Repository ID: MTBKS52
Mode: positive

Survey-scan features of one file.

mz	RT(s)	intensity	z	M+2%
113.136	1000	7.1e0	-	-
686.653	1000	2.2e1	-	-
705.720	1000	1.2e1	-	-
550.546	1001	3.4e1	-	-
577.559	1001	2.4e1	-	-
649.646	1001	1.7e1	-	-
585.519	1001	1.4e1	-	-
717.716	1001	1.2e1	-	-
226.961	1001	1.0e1	-	-
456.461	1001	1.0e1	-	-
157.090	1001	8.1e0	-	-
596.608	1001	3.5e1	-	-
514.545	1001	1.3e1	-	-
129.059	1001	1.2e1	-	-
610.622	1002	3.6e1	-	-
554.570	1002	3.5e1	-	-
635.640	1002	2.2e1	-	-
537.509	1002	2.0e1	-	-
612.657	1002	1.3e1	-	-
536.521	1002	3.5e1	-	-
588.546	1002	3.0e1	-	-
522.497	1002	2.2e1	-	-
470.487	1002	1.2e1	-	-
465.421	1002	8.1e0	-	-
526.544	1003	2.1e1	-	-
619.468	1003	6.1e0	-	-
682.739	1003	5.1e0	-	-
146.986	1003	3.7e1	-	-
630.606	1003	2.5e1	-	-
539.544	1003	2.1e1	-	-
102.091	1003	2.1e1	-	-
584.597	1003	1.8e1	-	-
617.592	1004	3.0e1	-	-
103.962	1004	2.3e1	-	-
521.502	1004	1.3e1	-	-
158.977	1004	6.3e0	-	-
564.548	1004	3.9e1	-	-
540.563	1004	2.7e1	-	-
563.530	1004	2.4e1	-	-
129.991	1004	1.5e1	-	-
685.665	1004	9.1e0	-	-
784.753	1004	4.8e0	-	-
602.560	1005	3.6e1	-	-
512.513	1005	2.3e1	-	-
143.964	1005	1.4e1	-	-
182.974	1005	9.9e0	-	-
638.646	1005	3.2e1	-	-
443.344	1005	1.9e1	-	-
105.956	1005	1.2e1	-	-
437.366	1005	9.1e0	-	-
338.354	1006	4.1e1	-	-
636.638	1006	3.8e1	-	-
596.618	1006	3.6e1	-	-
607.612	1006	2.9e1	-	-
551.537	1006	2.2e1	-	-
517.467	1006	1.9e1	-	-
600.559	1006	1.8e1	-	-
540.433	1006	7.1e0	-	-
588.559	1006	2.8e1	-	-
561.530	1006	1.6e1	-	-
141.959	1006	8.1e0	-	-
576.552	1007	4.0e1	-	-
552.553	1007	3.9e1	-	-
595.591	1007	3.1e1	-	-
563.535	1007	2.9e1	-	-
496.485	1007	1.8e1	-	-
704.714	1007	1.7e1	-	-
665.669	1007	2.5e1	-	-
561.519	1007	1.7e1	-	-
564.193	1007	1.2e1	-	-
471.356	1007	1.0e1	-	-
715.206	1007	9.1e0	-	-
147.939	1007	7.9e0	-	-
632.619	1008	3.8e1	-	-
562.538	1008	3.2e1	-	-
565.553	1008	2.6e1	-	-
217.113	1008	2.1e1	-	-
575.411	1008	1.7e1	-	-
555.568	1008	1.3e1	-	-
173.082	1008	6.1e0	-	-
541.133	1008	4.6e1	-	-
624.641	1008	3.7e1	-	-
414.284	1008	3.7e1	-	-
548.530	1008	2.6e1	-	-
512.524	1008	2.0e1	-	-
691.690	1008	1.9e1	-	-
637.535	1008	8.9e0	-	-
606.600	1009	4.6e1	-	-
619.612	1009	1.9e1	-	-
529.564	1009	9.5e0	-	-
650.663	1009	3.7e1	-	-
597.627	1009	2.2e1	-	-
523.505	1009	1.6e1	-	-
315.179	1009	1.2e1	-	-
605.591	1010	3.4e1	-	-
676.683	1010	2.9e1	1	-
536.533	1010	2.7e1	-	-
539.532	1010	2.0e1	-	-
507.474	1010	1.6e1	-	-
146.985	1010	3.3e1	-	-
654.627	1010	2.1e1	-	-
521.490	1010	1.8e1	-	-
492.448	1010	1.1e1	-	-
530.465	1010	1.0e1	-	-
440.423	1010	6.1e0	-	-
596.607	1011	4.5e1	-	-
582.593	1011	4.3e1	-	-
604.583	1011	4.3e1	-	-
702.688	1011	2.5e1	-	-
512.510	1011	2.4e1	-	-
629.584	1011	1.7e1	-	-
528.553	1011	1.7e1	-	-
578.571	1011	4.6e1	-	-
538.538	1011	3.8e1	-	-
662.663	1011	3.4e1	-	-
579.568	1011	2.8e1	-	-
595.608	1011	2.8e1	-	-
656.613	1011	2.1e1	-	-
584.613	1011	2.0e1	-	-
103.963	1011	1.7e1	-	-
185.121	1011	6.1e0	-	-
399.315	1012	2.1e1	-	-
698.670	1012	1.3e1	-	-
602.572	1012	3.6e1	-	-
630.609	1012	3.2e1	-	-
536.520	1012	3.2e1	-	-
589.565	1012	2.7e1	-	-
661.651	1012	2.1e1	-	-
685.657	1012	1.5e1	-	-
726.695	1012	1.4e1	-	-
588.542	1013	2.7e1	-	-
146.988	1013	2.6e1	-	-
688.672	1013	2.6e1	-	-
494.468	1013	2.0e1	-	-
585.505	1013	1.6e1	-	-
136.028	1013	1.3e1	-	-
758.758	1013	9.1e0	-	-
674.661	1014	2.3e1	-	-
561.539	1014	1.8e1	-	-
157.092	1014	1.1e1	-	-
639.545	1014	1.0e1	-	-
606.599	1014	4.5e1	-	-
273.171	1014	3.3e1	-	-
644.616	1014	3.3e1	-	-
574.526	1014	2.7e1	-	-
589.546	1014	2.5e1	-	-
615.563	1014	2.0e1	-	-
525.518	1014	1.9e1	-	-
618.597	1015	4.4e1	-	-
578.578	1015	4.1e1	-	-
636.636	1015	4.1e1	-	-
599.541	1015	1.9e1	-	-
631.590	1015	1.8e1	-	-
656.602	1015	1.6e1	-	-
519.476	1015	1.0e1	-	-
928.231	1015	5.1e0	-	-
103.134	1015	5.1e0	-	-
534.498	1015	2.8e1	-	-
690.691	1015	2.3e1	-	-
584.621	1015	1.3e1	-	-
531.467	1015	1.2e1	-	-
341.270	1015	6.1e0	-	-
564.550	1016	4.5e1	-	-
550.533	1016	3.4e1	-	-
512.535	1016	2.2e1	-	-
714.682	1016	2.1e1	-	-
732.724	1016	1.8e1	-	-
635.627	1016	3.0e1	-	-
551.531	1016	3.0e1	-	-
182.200	1016	2.7e1	-	-
570.482	1016	2.0e1	-	-
560.516	1017	2.2e1	-	-
586.550	1017	1.5e1	-	-
608.612	1018	4.6e1	-	-
663.669	1018	1.8e1	-	-
496.485	1018	1.4e1	-	-
170.100	1018	1.3e1	-	-
664.679	1018	2.8e1	-	-
616.581	1018	2.4e1	-	-
546.506	1018	2.3e1	-	-
561.526	1018	2.0e1	-	-
613.535	1018	1.9e1	-	-
625.652	1018	1.6e1	-	-
193.165	1019	4.6e1	-	-
211.178	1019	3.4e1	-	-
510.500	1019	2.1e1	-	-
282.288	1019	2.1e1	-	-
338.526	1019	1.8e1	-	-
171.156	1019	1.2e1	-	-
303.316	1019	4.2e1	-	-
175.154	1019	3.7e1	-	-
697.659	1019	3.1e1	-	-
149.029	1019	1.9e1	-	-
268.272	1019	1.9e1	-	-
533.498	1019	1.4e1	-	-
485.383	1019	9.8e0	-	-
360.335	1020	4.4e1	-	-
374.316	1020	4.3e1	-	-
313.334	1020	2.6e1	-	-
384.365	1020	1.7e1	-	-
391.297	1020	3.1e1	-	-
698.667	1020	3.1e1	-	-
609.613	1021	3.4e1	-	-
546.514	1021	1.8e1	-	-
457.352	1021	6.1e0	-	-
684.644	1021	1.5e1	-	-
524.527	1022	3.4e1	-	-
588.549	1022	2.9e1	-	-
443.340	1022	1.9e1	-	-
734.763	1022	1.2e1	-	-
550.535	1022	4.6e1	-	-
217.109	1022	2.0e1	-	-
633.617	1023	3.6e1	-	-
567.572	1023	3.3e1	-	-
601.553	1023	2.5e1	-	-
644.615	1023	3.6e1	-	-
621.624	1023	3.0e1	-	-
628.589	1023	2.8e1	-	-
670.632	1023	2.5e1	-	-
506.475	1023	1.8e1	-	-
650.676	1024	4.6e1	-	-
619.607	1024	3.3e1	-	-
368.399	1024	3.0e1	-	-
649.637	1024	2.7e1	-	-
643.608	1024	2.6e1	-	-
679.695	1024	1.9e1	-	-
712.678	1024	1.6e1	-	-
756.707	1024	1.0e1	-	-
124.093	1024	8.3e0	-	-
548.529	1024	3.8e1	-	-
560.511	1024	3.1e1	-	-
537.532	1024	2.3e1	-	-
762.812	1024	7.1e0	-	-
577.543	1025	4.2e1	-	-
602.559	1025	3.8e1	-	-
591.567	1025	3.6e1	-	-
663.648	1025	3.1e1	-	-
547.498	1025	2.7e1	-	-
569.591	1025	2.6e1	-	-
584.609	1025	2.2e1	-	-
482.426	1025	2.1e1	-	-
536.520	1025	4.5e1	-	-
607.598	1025	4.1e1	-	-
603.565	1025	3.7e1	-	-
581.585	1025	3.6e1	-	-
675.676	1025	2.8e1	-	-
710.547	1025	1.7e1	-	-
660.639	1026	4.4e1	-	-
103.961	1026	2.5e1	-	-
766.564	1026	3.1e1	-	-
645.634	1026	2.8e1	-	-
419.315	1026	2.6e1	-	-
508.482	1026	2.4e1	-	-
748.559	1026	2.0e1	-	-
597.500	1026	1.1e1	-	-
273.179	1027	4.1e1	-	-
706.702	1027	3.7e1	-	-
743.515	1027	2.9e1	-	-
512.532	1027	2.9e1	-	-
556.586	1027	2.2e1	-	-
659.636	1027	2.1e1	-	-
259.153	1027	1.5e1	-	-
486.501	1027	1.1e1	-	-
771.722	1027	7.1e0	-	-
588.550	1027	4.5e1	-	-
624.655	1027	4.5e1	-	-
550.544	1027	4.4e1	-	-
553.560	1027	3.3e1	-	-
736.564	1027	2.7e1	-	-
229.148	1027	2.0e1	-	-
687.209	1027	1.1e1	-	-
476.408	1027	7.1e0	-	-
616.584	1028	4.3e1	-	-
635.626	1028	3.4e1	-	-
684.201	1028	2.9e1	-	-
575.414	1028	1.8e1	-	-
503.395	1028	1.0e1	-	-
658.643	1028	4.2e1	-	-
615.582	1028	3.1e1	-	-
647.632	1028	3.0e1	-	-
537.519	1028	2.6e1	-	-
102.091	1028	2.5e1	-	-
700.687	1028	2.5e1	-	-
653.702	1028	1.9e1	-	-
692.702	1029	3.9e1	-	-
698.233	1029	1.9e1	-	-
572.533	1029	1.8e1	-	-
649.658	1029	3.6e1	-	-
631.603	1029	3.1e1	-	-
684.658	1029	2.9e1	-	-
546.507	1029	2.8e1	-	-
487.377	1029	2.7e1	-	-
685.225	1029	2.6e1	-	-
508.502	1029	2.5e1	-	-
720.725	1029	2.3e1	-	-
625.539	1029	2.1e1	-	-
671.639	1030	2.1e1	-	-
505.466	1030	1.4e1	-	-
652.648	1030	4.6e1	-	-
579.566	1030	4.3e1	-	-
619.592	1030	3.3e1	-	-
551.536	1030	3.3e1	-	-
217.114	1030	2.9e1	-	-
629.575	1030	2.9e1	-	-
584.623	1030	2.8e1	-	-
545.490	1030	1.6e1	-	-
574.540	1031	3.5e1	-	-
657.585	1031	2.4e1	-	-
514.538	1031	1.8e1	-	-
641.583	1031	1.5e1	-	-
723.729	1031	1.1e1	-	-
690.696	1032	4.5e1	-	-
630.597	1032	4.3e1	-	-
666.695	1032	3.4e1	-	-
587.533	1032	3.2e1	-	-
718.712	1032	3.0e1	-	-
419.334	1032	2.9e1	-	-
677.674	1032	2.4e1	-	-
158.973	1032	2.2e1	-	-
521.481	1032	2.1e1	-	-
699.637	1032	1.6e1	-	-
393.311	1032	1.3e1	-	-
562.545	1032	4.2e1	-	-
577.557	1032	3.8e1	-	-
661.639	1032	3.3e1	-	-
633.605	1032	3.3e1	-	-
706.717	1032	2.9e1	-	-
421.333	1032	1.7e1	-	-
752.732	1032	8.1e0	-	-
523.509	1033	3.5e1	-	-
413.279	1033	3.5e1	-	-
546.497	1033	3.1e1	-	-
406.330	1033	2.3e1	-	-
490.437	1033	1.2e1	-	-
149.031	1033	1.2e1	-	-
702.696	1033	3.5e1	-	-
707.712	1033	2.2e1	-	-
304.983	1033	1.2e1	-	-
548.522	1034	3.8e1	-	-
656.619	1034	3.3e1	-	-
645.621	1034	2.9e1	-	-
441.304	1034	2.8e1	-	-
556.594	1034	2.3e1	-	-
669.634	1034	1.8e1	-	-
501.384	1034	1.2e1	-	-
550.534	1034	4.2e1	-	-
688.667	1034	3.9e1	1	-
419.322	1034	2.8e1	-	-
569.589	1034	2.6e1	-	-
525.518	1034	1.9e1	-	-
504.461	1034	1.4e1	-	-
359.253	1034	9.1e0	-	-
540.565	1035	4.0e1	-	-
510.501	1035	3.9e1	-	-
526.544	1035	3.4e1	-	-
500.523	1035	1.6e1	-	-
708.525	1035	1.3e1	-	-
111.022	1035	1.3e1	-	-
677.567	1035	1.2e1	-	-
385.310	1035	1.2e1	-	-
644.612	1035	4.4e1	-	-
595.609	1035	3.6e1	-	-
625.642	1035	3.2e1	-	-
730.712	1035	2.5e1	-	-
541.560	1035	2.0e1	-	-
484.486	1035	1.7e1	-	-
665.574	1035	1.2e1	-	-
377.325	1035	1.1e1	-	-
690.680	1036	3.5e1	-	-
675.663	1036	3.0e1	-	-
549.525	1036	2.8e1	-	-
623.651	1036	2.7e1	-	-
597.622	1036	2.6e1	-	-
629.578	1036	2.3e1	-	-
740.706	1036	1.5e1	-	-
623.533	1036	1.5e1	-	-
751.711	1036	1.1e1	-	-
124.091	1036	1.5e1	-	-
146.985	1037	3.8e1	-	-
539.540	1037	3.6e1	-	-
635.633	1037	3.6e1	-	-
508.489	1037	2.7e1	-	-
158.970	1037	2.1e1	-	-
105.960	1037	1.6e1	-	-
764.518	1037	1.4e1	-	-
553.553	1037	3.7e1	-	-
672.635	1037	3.7e1	-	-
443.345	1037	3.5e1	-	-
548.513	1037	3.4e1	-	-
700.669	1037	3.0e1	-	-
365.905	1037	1.6e1	-	-
602.559	1038	4.1e1	-	-
570.480	1038	3.9e1	-	-
630.592	1038	3.8e1	-	-
614.564	1038	3.8e1	-	-
413.278	1038	3.3e1	-	-
355.292	1038	2.9e1	-	-
129.994	1038	2.6e1	-	-
215.136	1038	2.1e1	-	-
668.614	1038	1.9e1	-	-
